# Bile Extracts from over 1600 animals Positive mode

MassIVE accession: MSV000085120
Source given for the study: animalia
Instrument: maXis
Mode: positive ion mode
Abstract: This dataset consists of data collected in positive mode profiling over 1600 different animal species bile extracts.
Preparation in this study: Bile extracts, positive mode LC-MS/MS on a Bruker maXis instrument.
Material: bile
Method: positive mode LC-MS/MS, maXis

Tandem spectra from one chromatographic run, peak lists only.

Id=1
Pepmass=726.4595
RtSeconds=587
685.431 [1000],
686.435 [430],
687.439 [104]

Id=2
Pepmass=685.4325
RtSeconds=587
615.496 [5],
685.433 [1000]

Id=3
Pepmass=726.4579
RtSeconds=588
685.432 [1000],
686.437 [475],
687.439 [113]

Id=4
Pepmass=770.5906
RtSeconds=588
110.072 [58],
216.933 [41],
246.231 [45],
642.488 [44],
702.603 [1000],
703.442 [48],
703.601 [468],
704.591 [112],
705.597 [52]

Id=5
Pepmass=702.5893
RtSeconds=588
184.075 [1000],
337.241 [315],
530.704 [207],
563.467 [251],
699.527 [234]

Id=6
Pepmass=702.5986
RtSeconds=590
135.007 [61],
184.073 [278],
285.028 [56],
567.437 [63],
702.600 [1000]

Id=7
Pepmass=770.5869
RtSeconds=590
112.090 [50],
158.966 [61],
184.073 [53],
215.979 [55],
226.958 [72],
641.461 [61],
642.511 [56],
702.346 [81],
702.478 [80],
702.599 [1000],
703.484 [73],
703.518 [130],
703.609 [423],
704.537 [64],
704.603 [178],
724.574 [53]

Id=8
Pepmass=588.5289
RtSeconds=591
249.098 [49],
355.034 [49],
585.582 [42],
586.447 [47],
586.558 [44],
588.530 [1000]

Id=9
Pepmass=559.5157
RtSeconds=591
558.434 [44],
559.134 [89],
559.392 [68],
559.459 [243],
559.515 [1000]

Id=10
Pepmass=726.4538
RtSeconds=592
588.536 [103],
589.537 [61],
685.432 [1000],
686.435 [427],
687.442 [101]

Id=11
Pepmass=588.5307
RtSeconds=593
571.548 [22],
586.548 [40],
588.531 [1000]

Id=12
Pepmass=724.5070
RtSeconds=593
542.490 [38],
588.531 [185],
589.504 [50],
589.534 [65],
590.539 [40],
685.435 [1000],
686.442 [331],
687.442 [49]

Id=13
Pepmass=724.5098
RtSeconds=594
588.531 [219],
589.459 [37],
589.522 [48],
685.300 [53],
685.436 [1000],
686.438 [361],
687.444 [63],
721.585 [30]

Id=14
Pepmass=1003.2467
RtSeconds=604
167.057 [107],
223.061 [109],
285.008 [64],
297.086 [50],
299.057 [181],
300.061 [76],
301.053 [67],
355.068 [369],
356.070 [174],
357.065 [205],
358.064 [52],
359.028 [183],
360.026 [75],
361.023 [79],
371.094 [119],
372.097 [98],
373.090 [153],
429.087 [106],
430.088 [96],
431.086 [99],
445.114 [52],
1003.249 [1000]

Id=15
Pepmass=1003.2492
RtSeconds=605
167.053 [71],
223.067 [69],
225.044 [42],
297.079 [45],
299.060 [143],
300.059 [82],
301.059 [36],
355.070 [252],
356.070 [157],
357.066 [167],
358.066 [39],
359.028 [148],
360.029 [91],
361.027 [81],
371.101 [134],
372.101 [88],
373.093 [98],
429.089 [85],
430.086 [68],
431.088 [80],
446.118 [40],
1003.248 [1000]

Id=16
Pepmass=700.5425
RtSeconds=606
158.965 [71],
184.072 [116],
285.003 [60],
359.040 [97],
419.820 [51],
632.396 [53],
632.555 [1000],
633.566 [324],
634.459 [63],
634.574 [268],
654.558 [51]

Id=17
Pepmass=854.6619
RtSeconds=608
237.216 [45],
398.229 [34],
476.311 [34],
549.481 [53],
684.553 [54],
684.591 [48],
719.570 [39],
852.658 [47],
854.672 [1000]

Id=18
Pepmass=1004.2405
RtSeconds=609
223.064 [67],
239.090 [61],
240.086 [53],
299.069 [94],
300.047 [54],
301.040 [70],
355.061 [208],
356.064 [90],
357.041 [71],
357.060 [86],
358.072 [82],
359.022 [84],
360.019 [88],
361.012 [59],
362.013 [56],
371.080 [76],
373.069 [56],
373.093 [58],
430.093 [74],
445.111 [55],
880.756 [75],
1004.245 [1000]

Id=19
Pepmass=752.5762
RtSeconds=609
239.110 [38],
617.496 [106],
633.563 [78],
684.412 [66],
684.446 [72],
684.582 [1000],
685.327 [39],
685.426 [93],
685.508 [130],
685.597 [474],
686.425 [55],
686.604 [476],
687.606 [199],
688.539 [45],
688.613 [44],
706.575 [43]

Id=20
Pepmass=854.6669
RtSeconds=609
121.098 [38],
135.005 [55],
175.953 [39],
577.526 [51],
617.473 [55],
667.478 [47],
684.600 [51],
685.580 [41],
686.605 [35],
688.599 [38],
693.602 [35],
716.600 [40],
819.082 [41],
851.660 [57],
854.669 [1000]

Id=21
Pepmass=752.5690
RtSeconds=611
570.531 [76],
604.965 [50],
617.508 [369],
618.425 [55],
618.518 [170],
684.447 [44],
684.591 [1000],
684.666 [51],
685.448 [61],
685.591 [613],
686.603 [500],
687.609 [155],
688.602 [57],
706.526 [44]

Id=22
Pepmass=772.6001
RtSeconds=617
155.011 [44],
184.063 [52],
226.951 [82],
307.228 [41],
565.467 [41],
633.554 [75],
643.539 [42],
644.536 [54],
702.519 [66],
702.635 [44],
704.500 [83],
704.619 [1000],
705.452 [67],
705.504 [55],
705.617 [561],
706.488 [43],
706.618 [135],
726.598 [49],
769.569 [98]

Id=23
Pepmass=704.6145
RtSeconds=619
184.074 [81],
226.944 [62],
633.571 [54],
643.502 [49],
704.610 [1000]

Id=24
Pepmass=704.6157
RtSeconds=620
125.003 [20],
135.002 [34],
135.970 [21],
184.073 [69],
226.936 [29],
226.953 [39],
331.084 [20],
634.516 [20],
643.536 [32],
702.576 [36],
704.614 [1000]

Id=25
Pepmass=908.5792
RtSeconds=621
158.966 [479],
216.924 [40],
226.949 [1000],
227.949 [46],
355.076 [99],
429.080 [42],
430.079 [39],
704.611 [492],
705.521 [56],
705.630 [254],
836.661 [39],
838.586 [60],
838.661 [63],
840.456 [60],
840.644 [42]

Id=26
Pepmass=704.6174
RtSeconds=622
167.048 [18],
184.073 [68],
340.275 [37],
382.362 [18],
633.547 [20],
634.571 [18],
635.560 [18],
704.614 [1000]

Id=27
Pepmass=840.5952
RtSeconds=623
704.468 [63],
704.615 [1000],
705.518 [58],
705.619 [450],
706.617 [115],
707.610 [43],
836.667 [38],
837.672 [48],
838.682 [55]

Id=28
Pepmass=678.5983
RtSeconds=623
135.007 [40],
190.999 [36],
264.267 [56],
265.247 [47],
282.213 [44],
282.282 [175],
300.288 [57],
382.356 [41],
393.266 [36],
544.260 [42],
664.567 [54],
664.613 [38],
678.594 [1000]

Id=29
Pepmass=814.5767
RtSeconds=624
264.269 [47],
678.404 [33],
678.596 [1000],
679.478 [31],
679.598 [451],
680.612 [113]

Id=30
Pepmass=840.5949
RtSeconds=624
704.467 [70],
704.612 [1000],
705.297 [31],
705.616 [499],
706.610 [108],
836.669 [66],
837.660 [67],
838.655 [96],
838.698 [44]
